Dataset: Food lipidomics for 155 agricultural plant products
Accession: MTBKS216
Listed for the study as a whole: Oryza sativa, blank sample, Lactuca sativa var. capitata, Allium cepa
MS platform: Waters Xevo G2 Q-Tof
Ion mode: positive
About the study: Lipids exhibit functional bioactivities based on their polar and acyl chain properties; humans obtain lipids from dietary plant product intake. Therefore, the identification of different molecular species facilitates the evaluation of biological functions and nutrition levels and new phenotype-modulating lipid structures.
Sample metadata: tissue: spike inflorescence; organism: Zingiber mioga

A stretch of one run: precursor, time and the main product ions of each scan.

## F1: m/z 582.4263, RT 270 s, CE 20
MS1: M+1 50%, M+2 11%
262.1188|6.8
294.2189|19.9
294.2344|7.0
301.2199|15.6
302.2164|9.9
318.2251|7.3
374.2469|46.7
375.2642|7.6
378.2428|11.2
582.4240|100.0

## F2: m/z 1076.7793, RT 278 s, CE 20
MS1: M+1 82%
104.1111|20.6
184.0735|100.0
504.3076|16.2
573.4683|29.6
573.4889|63.1
574.4719|14.6
575.5084|12.5
599.4926|13.8
756.5455|53.7
757.5591|21.9

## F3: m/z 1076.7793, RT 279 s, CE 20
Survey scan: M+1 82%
184.0667|31.0
184.0744|78.4
185.0772|8.7
368.2154|12.1
573.4873|100.0
574.4933|60.1
575.4916|21.8
756.5375|28.0
756.5819|8.7
1076.7753|63.9

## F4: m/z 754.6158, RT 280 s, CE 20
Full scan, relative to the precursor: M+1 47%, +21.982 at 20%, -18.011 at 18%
184.0720|85.9
250.2490|7.4
262.2525|100.0
263.2563|16.7
280.2629|16.9
556.5429|13.6
574.5541|33.5
736.5928|35.0
736.6285|11.4
737.5999|26.6

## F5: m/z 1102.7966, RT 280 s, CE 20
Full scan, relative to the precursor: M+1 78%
184.0739|100.0
504.3001|24.1
599.5015|61.3
600.4857|8.4
600.5155|14.7
782.5441|30.8
782.5797|49.2
783.5531|13.2
783.5830|12.6
1102.8029|88.2

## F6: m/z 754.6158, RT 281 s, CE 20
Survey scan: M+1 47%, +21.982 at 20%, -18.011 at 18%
184.0728|87.1
262.2497|100.0
263.2494|19.8
556.5447|14.9
558.5586|16.0
574.5516|44.9
575.5463|10.9
736.6102|16.1
737.6044|15.9
738.6136|7.4

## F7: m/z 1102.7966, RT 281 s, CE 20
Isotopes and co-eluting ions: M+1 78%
184.0755|100.0
504.3143|12.2
599.4691|14.4
599.5013|85.8
600.5106|30.9
782.5630|43.8
783.5635|18.6
783.5916|10.6
784.5713|11.8
1102.8098|93.7

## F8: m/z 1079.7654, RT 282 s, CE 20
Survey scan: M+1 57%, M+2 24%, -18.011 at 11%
575.5013|100.0
576.5052|36.4
577.5134|7.3

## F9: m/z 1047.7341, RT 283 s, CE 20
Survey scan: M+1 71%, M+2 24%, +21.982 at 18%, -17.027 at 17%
573.4690|4.1
575.4228|5.3
575.5003|100.0
576.5010|37.4
577.4957|6.2
1012.7035|4.1

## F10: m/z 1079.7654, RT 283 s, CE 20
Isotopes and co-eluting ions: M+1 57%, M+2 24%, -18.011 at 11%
322.2167|6.0
564.3789|4.1
573.4902|5.2
575.4806|28.2
575.5021|100.0
576.4720|9.2
576.5086|51.8
577.5209|4.9

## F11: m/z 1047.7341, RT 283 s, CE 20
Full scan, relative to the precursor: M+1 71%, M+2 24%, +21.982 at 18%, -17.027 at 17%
574.4987|4.3
575.5014|100.0
576.5034|35.2
577.5113|8.1
1012.6877|5.6

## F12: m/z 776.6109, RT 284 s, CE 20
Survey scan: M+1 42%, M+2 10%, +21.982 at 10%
184.0643|5.2
262.2531|11.2
280.2660|8.5
298.2730|9.6
664.6212|100.0
665.6251|52.6
666.6226|12.8

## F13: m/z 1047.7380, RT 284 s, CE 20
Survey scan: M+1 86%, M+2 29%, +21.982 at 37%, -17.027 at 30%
340.2311|8.1
574.4910|4.9
575.4992|100.0
576.5010|37.1
577.5055|9.7
1012.7055|4.3

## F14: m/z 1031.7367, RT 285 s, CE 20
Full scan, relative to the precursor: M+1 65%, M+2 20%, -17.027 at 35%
326.2488|28.1
406.2191|16.5
573.4883|100.0
574.4834|47.3
575.4987|38.3
576.5072|15.3
978.6878|42.9
978.7303|13.3
979.6986|18.5
996.6986|23.5

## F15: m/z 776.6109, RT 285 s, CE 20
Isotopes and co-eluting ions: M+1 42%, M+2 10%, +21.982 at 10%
109.0939|4.3
184.0741|13.6
262.2557|5.9
280.2563|10.8
298.2755|7.1
646.6011|5.0
664.6195|100.0
665.6268|38.8
666.6277|8.0

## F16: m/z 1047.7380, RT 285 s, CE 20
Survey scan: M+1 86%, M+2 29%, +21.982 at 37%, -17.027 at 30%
575.4986|100.0
575.5941|4.3
576.4848|21.8
576.5151|16.0
577.4981|11.0
1012.6912|8.9

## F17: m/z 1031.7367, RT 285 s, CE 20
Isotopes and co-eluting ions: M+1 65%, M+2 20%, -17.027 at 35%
326.2516|23.2
406.1958|13.6
573.4818|100.0
574.4883|37.1
575.4859|13.4
575.5093|13.1
978.6835|26.8
979.7090|14.7
996.7046|13.7
997.6761|13.6

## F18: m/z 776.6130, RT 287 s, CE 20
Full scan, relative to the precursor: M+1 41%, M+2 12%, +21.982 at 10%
184.0719|21.4
262.2495|4.1
280.2590|4.1
298.2660|4.1
299.2686|8.1
664.6157|100.0
665.6271|44.4
666.6207|4.7
666.6460|5.4

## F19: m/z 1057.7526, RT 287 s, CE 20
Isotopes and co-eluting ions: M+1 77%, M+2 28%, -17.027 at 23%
326.2436|24.1
406.2110|10.7
599.5016|100.0
600.5011|41.4
601.5032|11.5
1004.6719|16.2
1004.7106|23.1
1005.7111|22.4
1006.7155|10.3
1022.7264|12.5

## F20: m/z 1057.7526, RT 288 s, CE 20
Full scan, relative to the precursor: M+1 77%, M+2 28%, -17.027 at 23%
326.2377|11.9
326.2547|15.4
573.4758|11.8
575.4926|12.6
599.5031|100.0
600.5058|52.8
601.5209|11.7
1004.7151|25.6
1005.7134|18.5
1022.7092|10.1

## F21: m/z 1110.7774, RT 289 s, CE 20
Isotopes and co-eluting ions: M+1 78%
273.2227|38.4
283.2036|27.7
301.2172|41.8
335.2553|40.2
335.2668|21.7
336.2505|26.6
337.2702|17.2
463.2679|15.3
613.4792|100.0
614.4821|45.9

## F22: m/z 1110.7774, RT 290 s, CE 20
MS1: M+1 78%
255.2154|10.1
273.2195|24.6
283.1982|13.5
283.2128|12.8
301.2174|25.3
335.2558|46.8
463.2677|18.7
595.4759|24.6
613.4805|100.0
614.4824|23.7

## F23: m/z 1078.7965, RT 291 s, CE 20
184.0724|100.0
185.0795|6.7
504.2972|10.4
574.4861|4.7
575.4962|77.3
576.5006|23.9
758.5674|50.9
759.5388|6.6
759.5786|20.1
1078.8020|65.2

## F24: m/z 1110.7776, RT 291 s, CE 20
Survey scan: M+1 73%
259.2036|11.1
273.2195|33.9
283.2077|22.6
301.2133|36.0
335.2484|43.4
335.2635|28.9
445.2622|10.1
595.4705|17.9
613.4837|100.0
614.4833|36.5

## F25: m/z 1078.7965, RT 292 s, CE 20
104.1088|6.6
184.0732|95.6
504.3075|15.5
506.2391|6.4
575.5038|100.0
576.5000|35.1
758.5661|68.1
759.5353|8.8
759.5685|23.4
1078.7969|68.8

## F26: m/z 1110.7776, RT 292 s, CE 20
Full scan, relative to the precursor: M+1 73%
273.2209|36.7
283.2060|23.2
301.2119|43.2
333.2415|20.0
335.2540|100.0
336.2576|18.6
595.4666|23.1
613.4440|27.6
613.4804|97.7
614.4884|45.3

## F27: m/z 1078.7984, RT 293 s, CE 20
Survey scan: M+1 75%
104.1055|4.6
184.0733|66.3
504.3102|10.8
573.4800|6.1
575.4974|100.0
576.5053|35.0
758.5638|41.6
759.5670|18.8
1078.7949|62.7

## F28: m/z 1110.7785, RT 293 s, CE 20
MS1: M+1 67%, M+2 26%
273.2208|26.9
301.2184|51.9
302.2297|15.9
335.2557|52.1
337.2684|14.4
463.2703|12.5
595.4570|22.9
596.4802|13.4
613.4804|100.0
614.4855|40.9

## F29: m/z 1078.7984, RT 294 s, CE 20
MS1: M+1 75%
104.1071|4.3
184.0738|43.8
504.3088|5.5
575.5002|100.0
576.5066|38.6
758.5399|5.9
758.5693|16.3
759.5689|10.0
806.5189|5.7
1078.7965|34.2

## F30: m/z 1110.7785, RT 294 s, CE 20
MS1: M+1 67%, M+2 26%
283.2108|23.2
301.2091|17.0
301.2228|15.7
319.2310|13.4
333.2350|11.9
335.2554|46.4
595.4816|21.6
596.4689|12.4
613.4807|100.0
614.4835|37.7

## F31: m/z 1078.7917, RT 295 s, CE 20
184.0734|25.7
462.1642|4.8
575.5021|100.0
576.5069|41.2
577.5197|4.8
758.5626|20.9
759.5659|4.8
1013.6991|4.5
1044.7141|6.1
1078.8004|27.8

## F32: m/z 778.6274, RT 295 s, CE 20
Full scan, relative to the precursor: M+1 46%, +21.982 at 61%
184.0718|21.3
262.2556|8.7
282.2780|9.4
300.2886|7.3
666.6307|100.0
667.6315|32.0
667.6626|11.5
668.6111|15.9
668.6479|5.6

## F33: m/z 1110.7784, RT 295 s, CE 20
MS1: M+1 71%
173.0422|19.5
273.2204|40.7
301.2141|57.1
335.2547|34.9
337.2768|21.7
595.4508|18.8
596.7059|16.2
613.4776|100.0
613.4993|31.4
614.4860|57.8

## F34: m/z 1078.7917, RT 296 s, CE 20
104.1080|4.6
184.0765|12.9
322.2099|4.5
575.5029|100.0
576.5032|36.7
758.5752|10.1
1078.8016|15.7

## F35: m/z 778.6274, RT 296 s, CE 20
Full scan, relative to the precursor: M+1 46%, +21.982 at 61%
184.0752|40.4
262.2522|73.0
282.2825|13.6
600.5241|11.4
600.5623|26.2
618.5963|7.3
666.6389|100.0
667.6410|35.0
668.6078|7.2
668.6372|7.5

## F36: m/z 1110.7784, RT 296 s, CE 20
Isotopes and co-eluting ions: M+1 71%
173.0438|21.0
273.2074|23.9
301.2146|34.0
301.2289|19.7
319.2341|28.1
335.2553|64.5
365.2855|37.7
595.4692|32.3
613.4840|100.0
614.4791|41.2

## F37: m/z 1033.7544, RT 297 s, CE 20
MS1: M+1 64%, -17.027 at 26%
326.2460|23.3
406.2149|8.3
575.5007|100.0
576.5025|42.2
577.5048|5.4
980.7170|30.1
981.7061|18.5
982.7155|4.4
998.7086|12.2
999.7123|8.8

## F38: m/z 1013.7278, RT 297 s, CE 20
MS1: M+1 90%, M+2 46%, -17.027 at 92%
326.2471|36.5
327.2509|6.8
406.2202|7.8
573.4838|100.0
574.4852|42.6
575.4999|75.5
576.5084|8.3
978.6994|21.0
979.6995|16.1
980.7065|6.9

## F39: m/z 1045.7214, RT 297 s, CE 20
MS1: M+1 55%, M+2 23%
575.5011|100.0
576.5051|37.2
577.5016|4.8

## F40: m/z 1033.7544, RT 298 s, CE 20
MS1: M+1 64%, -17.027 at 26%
326.2382|15.0
326.2518|19.2
406.2124|12.0
575.4999|100.0
576.4971|29.0
576.5202|11.8
577.5165|7.9
980.7063|31.7
981.7063|22.6
998.7206|9.6

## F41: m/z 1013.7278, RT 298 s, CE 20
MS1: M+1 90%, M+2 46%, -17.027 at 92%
326.2472|46.5
406.2148|13.8
573.4868|100.0
574.4811|21.1
574.5040|11.0
575.5005|51.5
576.4918|15.5
966.6918|10.4
978.6855|23.5
979.6889|23.5

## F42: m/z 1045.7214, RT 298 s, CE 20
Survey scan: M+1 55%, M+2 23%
575.5025|100.0
576.4718|7.1
576.5049|30.3
577.4987|5.5

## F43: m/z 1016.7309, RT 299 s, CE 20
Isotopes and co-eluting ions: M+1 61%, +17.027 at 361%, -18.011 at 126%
326.2484|26.4
327.2480|7.0
406.2093|6.8
573.4891|9.0
574.5016|6.3
575.5003|100.0
576.5081|48.5
577.5175|9.4
980.7014|18.2
998.7027|6.7

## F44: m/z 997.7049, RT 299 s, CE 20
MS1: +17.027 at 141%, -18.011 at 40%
326.2482|60.3
327.2513|9.6
406.2122|16.9
573.4805|76.2
574.4817|20.9
575.5033|100.0
576.5042|45.5
978.6870|11.9
979.7064|9.9
980.7104|16.4

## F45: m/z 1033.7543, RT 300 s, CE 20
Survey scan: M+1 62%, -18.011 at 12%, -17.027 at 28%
326.2493|23.5
327.2491|6.5
406.2059|10.7
575.5012|100.0
576.5038|40.7
577.5107|7.6
980.7098|36.4
981.7106|23.1
998.7290|8.9
999.7224|10.1

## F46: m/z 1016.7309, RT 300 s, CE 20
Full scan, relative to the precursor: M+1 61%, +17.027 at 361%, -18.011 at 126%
326.2475|13.4
573.4882|9.3
574.4881|6.9
575.4991|100.0
576.5090|37.1
577.5114|11.2
980.7034|8.1
1016.7245|8.4

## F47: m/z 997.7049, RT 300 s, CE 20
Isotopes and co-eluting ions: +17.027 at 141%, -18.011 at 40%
326.2480|38.5
327.2497|11.3
406.2035|7.1
573.4887|58.0
574.4941|29.0
575.5014|100.0
576.5063|27.1
978.6614|4.8
979.6882|4.2
980.7031|9.3

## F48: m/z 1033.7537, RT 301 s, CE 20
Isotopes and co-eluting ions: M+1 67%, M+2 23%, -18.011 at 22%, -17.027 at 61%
275.2247|8.1
326.2445|23.5
575.5012|100.0
576.5079|36.6
980.6760|10.2
980.7099|24.4
981.6821|9.0
981.7244|15.3
998.7263|11.5
999.7208|7.9

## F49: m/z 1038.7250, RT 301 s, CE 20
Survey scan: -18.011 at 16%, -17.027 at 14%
326.2474|34.3
406.2074|41.5
597.4890|38.2
598.4845|23.8
599.5016|100.0
600.5031|21.9
1002.6661|19.5
1002.6994|47.2
1003.6979|44.8
1004.6927|41.9

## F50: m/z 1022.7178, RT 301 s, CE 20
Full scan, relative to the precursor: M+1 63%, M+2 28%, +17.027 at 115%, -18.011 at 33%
326.2481|45.1
406.2077|15.0
599.4802|32.5
599.5034|100.0
600.5035|35.3
601.5103|12.4
992.7030|9.6
1004.6932|22.3
1004.7316|12.2
1005.6962|9.9

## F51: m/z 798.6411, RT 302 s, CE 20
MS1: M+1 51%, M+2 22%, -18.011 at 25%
184.0734|48.5
262.2518|100.0
263.2553|14.1
280.2589|9.9
600.5643|37.7
600.5902|10.3
601.5746|22.3
618.5790|35.9
780.6455|55.1
781.6534|12.2

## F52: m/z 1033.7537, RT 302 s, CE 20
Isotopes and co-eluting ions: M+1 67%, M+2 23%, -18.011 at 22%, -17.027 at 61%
248.8060|5.7
326.2456|29.1
406.1881|6.8
575.5018|100.0
576.5058|49.7
577.5016|9.5
980.6563|10.5
980.7119|27.7
981.7061|21.6
998.7197|10.1

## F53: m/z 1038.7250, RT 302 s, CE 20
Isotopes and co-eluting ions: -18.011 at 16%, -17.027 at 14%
326.2415|33.4
406.2124|31.9
597.4923|52.5
598.4950|21.4
599.5038|100.0
600.5054|27.2
992.7014|17.1
1002.6909|74.4
1003.7011|47.5
1004.7123|44.9

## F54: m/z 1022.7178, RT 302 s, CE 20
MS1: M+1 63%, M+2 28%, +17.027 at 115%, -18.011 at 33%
326.2461|33.8
327.2475|8.1
406.2151|15.4
599.5013|100.0
600.4619|15.5
600.5017|46.3
601.5224|8.3
1004.6768|8.2
1004.7120|11.6
1005.7234|10.7

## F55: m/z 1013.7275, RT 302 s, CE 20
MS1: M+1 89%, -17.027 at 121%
313.2850|21.1
326.2483|26.5
327.2494|6.9
406.2196|12.9
573.4798|47.0
574.4951|21.8
575.4853|70.4
575.5079|100.0
576.4963|8.9
978.6860|11.8

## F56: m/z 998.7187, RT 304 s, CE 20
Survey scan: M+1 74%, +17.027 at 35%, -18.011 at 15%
326.2343|4.3
326.2513|11.7
573.4691|6.9
575.5027|100.0
576.5054|42.6
577.5015|4.2

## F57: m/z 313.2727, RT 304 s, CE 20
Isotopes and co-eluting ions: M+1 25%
103.0751|46.8
109.1026|100.0
117.0935|55.3
123.1232|21.3
157.1015|21.3
171.0788|19.2

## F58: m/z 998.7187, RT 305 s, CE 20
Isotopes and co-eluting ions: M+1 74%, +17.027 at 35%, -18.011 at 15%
326.2470|10.3
574.4747|6.9
575.5004|100.0
576.5005|36.8
577.5145|6.2

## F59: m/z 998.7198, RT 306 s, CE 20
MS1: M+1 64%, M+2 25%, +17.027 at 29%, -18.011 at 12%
326.2494|11.2
575.5008|100.0
576.5075|39.6
577.5110|7.1

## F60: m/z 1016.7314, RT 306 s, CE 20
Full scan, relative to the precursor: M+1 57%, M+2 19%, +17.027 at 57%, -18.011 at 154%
326.2464|8.9
344.2563|6.7
575.5027|100.0
576.5027|44.6
577.5036|7.3
1016.7260|6.0

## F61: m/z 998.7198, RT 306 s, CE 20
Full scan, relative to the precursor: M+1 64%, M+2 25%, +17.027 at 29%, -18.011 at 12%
326.2500|11.9
575.5032|100.0
576.5074|43.3
577.5142|5.7

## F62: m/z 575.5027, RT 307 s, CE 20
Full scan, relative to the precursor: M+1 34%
109.1023|6.2
111.0833|5.9
123.1156|11.9
137.1305|16.2
239.2395|12.1
263.2477|7.2
313.2715|11.5
319.2637|5.6
541.4167|13.8
575.4988|100.0

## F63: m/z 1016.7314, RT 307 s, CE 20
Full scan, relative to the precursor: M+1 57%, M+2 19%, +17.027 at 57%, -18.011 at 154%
326.2418|4.6
575.5018|100.0
576.5082|41.4
577.5047|5.7
1016.7267|7.6

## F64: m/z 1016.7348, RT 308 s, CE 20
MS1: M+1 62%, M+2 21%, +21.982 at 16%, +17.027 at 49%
326.2494|11.8
575.5027|100.0
576.5011|45.0
577.5067|6.0
980.6995|5.4
1016.7251|7.4

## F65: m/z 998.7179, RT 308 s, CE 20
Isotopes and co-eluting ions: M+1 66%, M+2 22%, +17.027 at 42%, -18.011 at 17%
326.2453|13.7
573.4948|4.6
575.5002|100.0
576.5048|41.5
577.5095|7.6

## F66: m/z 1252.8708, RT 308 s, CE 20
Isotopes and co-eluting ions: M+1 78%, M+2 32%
283.2045|26.0
301.2152|33.4
302.2099|29.9
313.2707|100.0
314.2825|25.9
337.2621|30.3
337.2796|38.0
575.5034|81.8
576.5087|19.3
593.5131|31.4

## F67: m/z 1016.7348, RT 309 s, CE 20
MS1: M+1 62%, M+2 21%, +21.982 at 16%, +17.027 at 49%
326.2436|12.8
326.2587|7.5
327.2514|4.5
406.2167|5.3
575.5021|100.0
576.5054|48.7
577.5034|8.1
979.7161|4.3
980.7031|10.5
981.7151|8.3

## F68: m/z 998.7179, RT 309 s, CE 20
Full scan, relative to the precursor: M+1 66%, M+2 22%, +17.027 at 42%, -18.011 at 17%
326.2469|21.1
327.2528|5.5
406.2147|4.7
573.4832|5.4
574.4819|6.2
575.4999|100.0
576.4986|26.9
576.5208|12.6
577.5027|5.8
980.7006|6.0

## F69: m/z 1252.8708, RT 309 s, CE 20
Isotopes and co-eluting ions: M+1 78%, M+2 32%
145.0433|22.9
301.2041|48.9
301.2226|28.0
313.2750|100.0
337.2565|34.2
337.2740|46.9
463.2651|32.0
575.5001|97.4
576.5038|29.0
593.5011|30.6

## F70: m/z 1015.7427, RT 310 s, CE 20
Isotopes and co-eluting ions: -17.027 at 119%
326.2488|25.4
327.2537|6.2
406.2112|10.9
573.4783|5.7
575.5014|100.0
576.5034|33.7
979.7074|9.5
980.6714|10.3
980.7197|12.3
981.6946|7.1

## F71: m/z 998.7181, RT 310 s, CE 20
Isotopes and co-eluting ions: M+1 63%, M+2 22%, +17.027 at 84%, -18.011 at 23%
326.2477|28.0
327.2505|8.4
406.2122|5.7
573.4896|4.1
575.5012|100.0
576.5079|32.8
980.6924|6.8

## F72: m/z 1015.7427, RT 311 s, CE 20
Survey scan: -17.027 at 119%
326.2478|45.3
327.2484|7.0
406.2142|12.9
573.4814|6.2
575.5007|100.0
576.5051|42.1
979.6992|9.8
980.6810|9.0
980.7150|19.5
981.7122|13.1

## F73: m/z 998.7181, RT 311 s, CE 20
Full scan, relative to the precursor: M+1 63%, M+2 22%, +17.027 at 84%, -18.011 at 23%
326.2466|32.0
406.2121|9.3
575.5026|100.0
576.5024|32.1
577.4897|6.5
980.6802|5.9
980.7208|9.7
981.7121|10.3

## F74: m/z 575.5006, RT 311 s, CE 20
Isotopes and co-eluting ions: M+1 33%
109.0993|24.6
111.0565|7.6
123.1131|6.4
125.1211|7.3
135.1269|6.3
263.2367|9.5
313.2673|6.3
319.2661|14.9
558.4943|24.9
575.4982|100.0

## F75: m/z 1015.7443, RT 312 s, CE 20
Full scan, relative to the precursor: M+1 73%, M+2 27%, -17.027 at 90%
326.2462|36.2
327.2538|8.3
406.2126|12.1
573.4818|7.2
575.5015|100.0
576.5065|35.9
968.7003|6.1
979.6995|8.7
980.7018|23.8
981.7133|14.5

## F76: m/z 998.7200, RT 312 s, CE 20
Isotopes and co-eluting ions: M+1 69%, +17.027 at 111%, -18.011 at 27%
326.2461|34.1
327.2546|9.0
406.2116|9.8
575.5004|100.0
576.5044|39.0
577.5093|6.2
980.7067|15.8
981.7145|12.0
982.7049|4.4

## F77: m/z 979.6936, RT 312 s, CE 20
163.1483|15.5
406.2124|100.0
407.2327|14.3
573.4682|50.5
573.4933|37.3
574.4828|12.5
575.4893|62.6
575.5120|63.4
576.5106|37.7
979.6937|77.5

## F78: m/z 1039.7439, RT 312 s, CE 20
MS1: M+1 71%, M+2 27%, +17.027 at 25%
326.2484|10.7
406.2109|27.6
407.2201|13.8
588.4406|9.9
597.4929|9.6
599.4987|44.9
600.5012|15.7
601.5262|11.8
1004.7057|100.0
1005.7102|46.4

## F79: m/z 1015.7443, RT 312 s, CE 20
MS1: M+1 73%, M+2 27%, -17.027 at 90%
326.2477|46.9
327.2505|8.1
406.2062|14.0
573.4851|10.1
574.4932|11.0
575.5018|100.0
576.5024|40.2
979.6948|14.8
980.7164|27.9
981.7117|19.3

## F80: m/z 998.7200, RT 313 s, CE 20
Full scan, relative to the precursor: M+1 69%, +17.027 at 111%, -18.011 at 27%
326.2470|37.3
327.2531|7.0
406.2122|10.3
575.5020|100.0
576.5041|44.3
577.5065|7.7
980.7098|13.8
981.7126|10.5

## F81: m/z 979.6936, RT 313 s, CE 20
215.1707|7.5
215.1811|14.9
406.2141|100.0
407.2147|35.9
573.4860|46.1
574.4933|13.5
575.4833|30.4
575.5131|56.2
576.4975|27.7
979.6920|45.0

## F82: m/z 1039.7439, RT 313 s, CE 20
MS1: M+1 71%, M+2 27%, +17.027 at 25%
406.2058|18.4
406.2326|7.5
598.4754|7.2
599.5038|51.9
600.5065|16.7
601.5159|16.2
1004.7057|100.0
1005.6763|27.9
1005.7225|62.0
1006.7083|8.2

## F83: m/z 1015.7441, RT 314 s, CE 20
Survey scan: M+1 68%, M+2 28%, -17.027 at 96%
326.2469|37.7
406.2141|19.9
573.4824|14.2
575.5023|100.0
576.5063|40.0
968.7032|9.5
979.6794|16.2
979.7130|15.0
980.7089|31.7
981.7216|16.7

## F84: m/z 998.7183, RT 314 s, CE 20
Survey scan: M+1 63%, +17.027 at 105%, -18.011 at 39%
326.2478|32.1
327.2500|5.9
406.2133|8.4
575.5005|100.0
576.5070|31.8
577.5045|7.0
968.7077|7.8
969.7103|5.1
980.7113|22.4
981.7236|8.5

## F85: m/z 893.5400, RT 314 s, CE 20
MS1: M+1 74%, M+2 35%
555.2228|100.0
556.2203|43.8
557.2211|19.5
583.2225|20.1
614.2391|45.8
615.2439|88.1
616.2414|28.2
616.2635|19.6
617.2459|28.1
893.5371|45.8

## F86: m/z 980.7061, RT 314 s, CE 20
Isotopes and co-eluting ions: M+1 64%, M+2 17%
406.2137|92.3
407.2199|27.9
573.4842|52.0
574.5079|13.5
575.5040|68.8
576.4931|20.8
577.5184|12.5
978.6575|13.4
978.7019|23.0
980.7123|100.0

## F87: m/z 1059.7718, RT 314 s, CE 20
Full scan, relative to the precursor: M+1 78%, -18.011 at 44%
326.2441|24.1
327.2446|11.7
406.2164|10.3
573.4880|100.0
574.4918|43.2
575.4983|10.0
601.4798|12.6
978.6856|51.1
978.7183|21.3
979.6861|22.2

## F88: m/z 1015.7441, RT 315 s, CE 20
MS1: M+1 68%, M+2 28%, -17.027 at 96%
326.2472|42.8
406.2154|23.3
573.4927|13.1
574.4916|18.4
575.5020|100.0
576.5063|40.7
978.6797|20.2
979.6924|31.8
980.7047|38.2
981.7080|20.2

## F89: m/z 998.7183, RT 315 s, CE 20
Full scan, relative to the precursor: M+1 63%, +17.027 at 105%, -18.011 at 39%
326.2491|25.5
327.2568|8.4
406.2145|11.8
573.4891|7.8
575.5037|100.0
576.5084|34.1
577.5076|9.1
968.6978|8.8
980.7178|19.8
981.7261|12.2

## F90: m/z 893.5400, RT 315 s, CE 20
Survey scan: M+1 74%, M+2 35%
555.2212|81.0
556.2308|62.5
557.2231|27.5
583.2238|22.7
614.2195|24.5
614.2396|50.4
615.2468|100.0
616.2431|41.6
617.2352|21.6
893.5403|46.0

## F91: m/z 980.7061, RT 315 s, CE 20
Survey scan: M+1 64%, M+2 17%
163.1504|10.2
215.1806|10.5
406.2149|61.7
407.2106|14.8
573.4973|16.4
574.4967|15.8
575.5020|45.8
576.5118|22.4
978.6964|32.7
980.7102|100.0

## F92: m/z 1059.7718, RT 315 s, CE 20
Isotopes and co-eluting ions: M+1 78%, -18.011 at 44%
326.2490|27.4
406.2150|11.7
573.4841|100.0
574.4715|15.4
574.4974|15.1
575.5065|17.2
978.6872|49.8
979.6771|20.7
979.7151|28.4
996.6972|16.1

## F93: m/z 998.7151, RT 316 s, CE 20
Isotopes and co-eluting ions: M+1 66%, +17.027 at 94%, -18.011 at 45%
326.2455|30.2
406.2090|7.4
573.4842|7.7
575.5001|100.0
576.5099|38.5
577.5094|8.8
804.5389|6.5
979.6880|7.2
980.7031|22.9
981.6995|11.6

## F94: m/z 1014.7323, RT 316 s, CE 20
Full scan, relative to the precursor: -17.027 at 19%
215.1821|28.8
326.2493|22.1
406.2109|40.8
573.4866|47.9
575.5005|100.0
576.4998|29.7
978.6913|70.9
979.7024|43.4
980.7065|50.2
981.7111|19.0

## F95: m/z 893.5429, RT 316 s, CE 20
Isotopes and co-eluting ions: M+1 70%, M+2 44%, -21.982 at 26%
555.2222|100.0
556.2219|41.5
557.2098|14.1
583.2199|23.4
614.2392|51.9
615.2087|20.2
615.2410|81.0
616.2433|62.2
617.2321|15.5
893.5356|38.3

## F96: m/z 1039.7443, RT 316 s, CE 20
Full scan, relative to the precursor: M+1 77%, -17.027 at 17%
215.1801|28.9
406.2140|37.9
406.2353|6.9
599.5002|75.4
600.4889|10.4
600.5119|13.1
601.5131|19.4
1004.7076|100.0
1005.7126|76.1
1006.7165|27.8

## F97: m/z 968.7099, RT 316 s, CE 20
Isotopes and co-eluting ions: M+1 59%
155.1409|16.4
163.1186|42.7
163.1454|13.6
177.1640|41.1
547.4773|19.3
575.4800|42.7
575.5045|100.0
576.5042|70.8
779.5341|10.7
908.5347|17.6

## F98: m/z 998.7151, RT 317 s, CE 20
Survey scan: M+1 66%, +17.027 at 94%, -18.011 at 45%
326.2509|26.3
327.2534|9.2
406.2144|12.2
575.5027|100.0
576.4985|34.6
576.5242|18.5
577.5148|11.3
980.6876|5.8
980.7241|8.5
981.7082|8.6

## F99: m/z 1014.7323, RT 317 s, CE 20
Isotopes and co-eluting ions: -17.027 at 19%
215.1795|21.5
326.2466|22.1
406.2108|22.4
573.4877|56.9
575.5023|100.0
576.5107|27.0
978.6915|67.3
979.6992|79.9
980.7001|35.6
981.6978|17.8

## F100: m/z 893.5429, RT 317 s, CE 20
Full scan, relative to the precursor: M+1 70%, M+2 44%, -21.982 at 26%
555.2254|70.0
556.2180|21.9
556.2383|18.5
583.2189|14.5
614.2338|71.2
615.2126|23.8
615.2449|100.0
616.2376|36.5
864.5153|22.8
893.5464|34.1

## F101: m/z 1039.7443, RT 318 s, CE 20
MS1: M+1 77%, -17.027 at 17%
215.1807|22.7
406.2137|29.9
407.2224|5.1
599.4990|70.1
600.5071|25.1
601.5091|13.9
790.5407|4.3
1004.7081|100.0
1005.7112|58.8
1006.7164|22.8

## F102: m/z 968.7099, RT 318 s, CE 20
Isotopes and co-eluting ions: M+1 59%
121.1043|4.1
177.1557|10.4
396.2231|4.7
558.4510|8.3
573.4820|16.0
575.4982|100.0
576.5079|40.4
577.4968|4.1
587.4883|17.2
779.5521|4.1

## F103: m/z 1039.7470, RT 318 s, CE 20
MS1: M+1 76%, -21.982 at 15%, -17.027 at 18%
215.1779|27.5
406.2155|33.5
407.2201|11.8
599.5028|62.1
600.5087|23.5
601.5137|12.6
1004.7112|100.0
1005.6091|6.2
1005.7147|72.4
1006.7187|26.5

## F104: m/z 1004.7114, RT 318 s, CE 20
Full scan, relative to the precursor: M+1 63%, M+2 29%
163.1501|10.3
215.1813|10.9
406.2095|62.0
407.2084|8.9
407.2297|8.6
570.4497|8.9
599.4735|14.1
599.5001|57.2
600.4961|18.9
1004.7155|100.0

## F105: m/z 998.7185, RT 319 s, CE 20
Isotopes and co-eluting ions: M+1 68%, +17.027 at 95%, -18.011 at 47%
326.2442|20.3
326.2631|6.2
406.2145|7.5
575.5039|100.0
576.5069|36.3
577.5104|9.1
979.7073|8.8
980.7040|19.7
981.6504|5.9
981.7111|10.7

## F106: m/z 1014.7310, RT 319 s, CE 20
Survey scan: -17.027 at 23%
215.1817|32.6
326.2542|21.9
406.2222|17.9
573.4850|47.2
574.4880|18.3
575.5012|100.0
576.5080|33.3
978.6960|66.0
979.6913|44.2
980.7047|48.3

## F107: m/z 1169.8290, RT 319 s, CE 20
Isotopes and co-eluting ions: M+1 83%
211.1310|1.2
606.4836|1.7
877.5298|1.1
962.6169|6.5
1085.7394|2.4
1139.8231|1.1
1149.2917|1.3
1151.8323|2.7
1152.8137|3.5
1169.8245|100.0

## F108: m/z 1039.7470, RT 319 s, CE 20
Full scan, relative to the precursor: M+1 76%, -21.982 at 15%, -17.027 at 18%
215.1671|6.3
215.1811|17.6
406.2085|38.1
406.2289|8.8
599.5005|54.2
600.5064|18.1
601.5232|13.0
1004.7048|100.0
1005.7133|56.7
1006.7188|28.1

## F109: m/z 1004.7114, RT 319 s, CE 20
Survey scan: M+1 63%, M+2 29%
215.1699|13.3
215.1827|12.3
308.2357|26.6
406.2097|57.2
406.2387|13.4
599.4868|20.1
599.5156|33.4
600.5187|44.2
601.5063|9.8
1004.7155|100.0

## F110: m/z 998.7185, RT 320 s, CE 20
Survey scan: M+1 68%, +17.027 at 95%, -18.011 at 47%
326.2495|23.6
327.2523|15.2
406.2104|10.8
573.4925|9.7
575.5022|100.0
576.5096|38.3
577.5203|11.7
978.6522|7.0
980.7219|14.9
981.7307|25.7

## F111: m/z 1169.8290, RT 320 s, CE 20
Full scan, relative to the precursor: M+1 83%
466.3625|1.1
710.3301|2.0
723.5364|1.3
961.6450|2.2
1149.0891|2.1
1151.8116|2.1
1152.8287|1.4
1153.8516|3.8
1155.5331|1.8
1169.8239|100.0

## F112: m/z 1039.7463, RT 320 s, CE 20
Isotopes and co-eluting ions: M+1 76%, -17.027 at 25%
215.1843|16.3
406.2147|29.6
407.2259|11.0
599.5048|60.4
600.4948|14.4
600.5195|14.5
601.5224|9.3
1004.7005|100.0
1005.7137|67.6
1006.7214|27.2

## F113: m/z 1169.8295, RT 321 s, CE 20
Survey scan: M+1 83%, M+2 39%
189.1693|4.7
901.6204|2.4
920.6876|2.1
961.6540|2.7
963.7137|1.8
1085.7363|3.1
1151.8691|2.1
1152.8256|3.4
1153.8271|1.8
1169.8312|100.0

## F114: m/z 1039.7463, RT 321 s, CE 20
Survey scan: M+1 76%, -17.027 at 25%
215.1767|26.4
406.2110|43.1
408.2472|10.8
599.4992|85.0
600.5035|23.2
601.5041|20.0
1004.6675|29.0
1004.7078|100.0
1005.7138|95.8
1006.7110|26.5

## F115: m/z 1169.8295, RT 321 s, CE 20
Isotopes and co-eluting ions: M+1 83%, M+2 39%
108.0155|26.5
326.2512|26.5
643.5836|30.6
662.4443|100.0
690.6475|37.1
961.6429|41.2
962.6274|35.9
1122.7623|41.2
1133.8087|61.2
1153.7987|40.0

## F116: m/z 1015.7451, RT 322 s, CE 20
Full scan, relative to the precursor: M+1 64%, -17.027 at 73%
406.2021|10.9
406.2224|15.7
573.4861|12.1
575.5016|94.0
576.5097|34.4
577.5183|26.6
980.7078|100.0
981.7122|65.8
982.7072|17.9
999.6844|13.0

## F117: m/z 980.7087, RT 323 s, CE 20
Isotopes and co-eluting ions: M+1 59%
244.2345|4.3
406.2062|45.5
406.2237|16.4
407.2132|9.2
570.4301|5.7
570.4703|4.0
573.4738|5.2
575.5104|64.3
576.5029|20.3
980.7075|100.0

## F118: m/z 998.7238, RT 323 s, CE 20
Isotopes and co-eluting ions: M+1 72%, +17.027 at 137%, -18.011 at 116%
239.2323|11.4
326.2478|13.8
573.4905|8.2
575.5036|100.0
576.4797|10.4
576.5101|28.0
577.4927|12.9
577.5262|8.3
980.7073|16.1
981.7148|14.9
